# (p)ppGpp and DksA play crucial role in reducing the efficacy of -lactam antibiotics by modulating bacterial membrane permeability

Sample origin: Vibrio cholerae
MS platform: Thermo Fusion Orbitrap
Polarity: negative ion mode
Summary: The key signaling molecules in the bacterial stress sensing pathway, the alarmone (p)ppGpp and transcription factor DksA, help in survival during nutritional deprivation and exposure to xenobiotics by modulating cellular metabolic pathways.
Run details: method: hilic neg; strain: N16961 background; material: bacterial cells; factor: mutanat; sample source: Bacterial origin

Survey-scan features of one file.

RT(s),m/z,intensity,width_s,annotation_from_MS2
161,103.0399,8.8e4,7,
161,189.0339,6.6e4,7,
161,243.9682,5.6e4,11,
163,227.1038,2.4e5,7,
164,325.0791,3.1e5,7,
164,326.1108,6.3e4,21,
170,255.8222,8.7e4,28,
170,257.8193,8.4e4,28,
171,155.0349,1.0e5,7,C7H7O4-
171,128.9594,9.2e4,20,
175,274.0934,2.6e6,9,C11H16NO7-
175,310.0701,3.7e5,9,C11H17ClNO7-
175,337.0891,1.8e5,9,C11H17N2O10-
175,348.0260,5.6e4,9,
175,374.0187,5.5e4,9,
177,131.0348,1.4e5,11,C5H7O4-
180,160.0614,3.7e5,7,C6H11NO4 [M-H]-
180,281.0992,5.8e4,5,
182,218.1035,2.1e6,7,
182,300.1818,4.7e5,7,C15H26NO5-
182,254.0802,3.1e5,7,C9H17NO5 [M+Cl]-
182,256.0773,1.0e5,7,
182,362.0843,9.3e4,7,C12H16N3O10-
182,231.1351,7.2e4,7,
182,152.9957,6.5e4,5,
184,75.0086,2.2e5,11,
184,232.0827,1.6e5,5,C9H14NO6-
184,193.0717,1.3e5,7,C7H13O6-
186,177.0404,8.4e5,11,2-keto-3-deoxy-d-gluconic acid; C6H10O6 [M-H]-
186,146.0457,7.0e5,7,
186,137.0355,6.4e5,7,C6H5N2O2-
186,87.0086,1.5e5,12,
186,199.0724,1.3e5,7,
186,132.0301,1.2e5,7,
186,171.0662,7.6e4,9,C8H11O4-
186,93.0456,7.6e4,7,
186,116.0351,7.5e4,12,
186,217.1194,7.0e4,7,C9H17N2O4-
186,211.0014,7.0e4,7,C5H8O7P-
186,102.0195,6.5e4,9,
187,128.0352,3.6e6,7,C5H6NO3-
187,105.0192,3.4e5,11,C3H5O4-
187,135.0298,1.9e5,9,C4H7O5-
187,257.1508,1.6e5,7,C12H21N2O4-
187,201.9679,1.5e5,7,
187,144.0665,9.8e4,7,C6H10NO3-
187,161.0454,8.9e4,9,
187,229.1195,5.7e4,7,
189,187.0976,5.8e5,9,Azelaic acid; C9H16O4 [M-H]-
189,110.0358,2.8e5,18,
189,149.0454,2.5e5,11,
189,96.9696,5.7e4,39,
191,283.0686,9.2e5,9,
191,357.0012,8.5e4,7,
193,370.2349,8.6e4,9,
194,143.1076,7.2e5,220,C8H15O2-
194,92.9278,9.6e4,78,
194,115.0763,9.2e4,185,
194,135.9208,5.5e4,80,
196,138.0195,4.7e5,218,
196,157.1233,5.6e4,158,
202,218.1034,2.7e5,9,
203,160.0614,6.0e4,11,C6H10NO4-
205,255.8222,6.5e4,74,
209,303.0503,2.7e5,27,
209,434.2662,2.2e5,7,
209,374.2451,2.2e5,7,
209,473.2183,1.4e5,7,
209,420.2506,8.1e4,7,
209,187.0724,7.7e4,12,C7H11N2O4-
209,410.2219,7.3e4,5,
216,267.0737,8.9e5,27,
228,187.0975,1.3e5,11,C9H15O4-
228,300.1818,1.0e5,12,
228,186.0188,7.0e4,23,C5H5ClN5O-
230,150.0420,7.3e5,23,guanine; C5H5N5O [M-H]-
235,94.9249,6.8e4,78,
239,89.0242,6.2e4,14,
241,118.9306,8.5e4,78,
244,173.0819,8.4e4,12,C8H13O4-
246,137.0355,2.0e5,9,C6H5N2O2-
246,128.9594,8.5e4,80,
251,215.0674,3.0e5,12,C8H11N2O5-
253,257.8193,6.5e4,74,
257,146.0457,1.6e5,9,
262,243.0624,7.2e4,21,
271,190.9519,1.5e5,14,
271,257.0280,1.3e5,14,
271,228.9078,7.7e4,18,
271,174.9779,7.1e4,18,
272,117.0192,9.2e6,14,
272,73.0293,8.6e5,12,
272,128.0351,5.0e5,9,
272,273.0020,4.3e5,11,
272,99.0086,2.3e5,12,
272,346.9345,5.7e4,11,
278,164.0716,4.1e5,30,C9H11NO2 [M-H]-
281,256.0595,2.3e5,35,
283,130.0872,8.5e5,41,
283,283.0686,2.2e5,11,
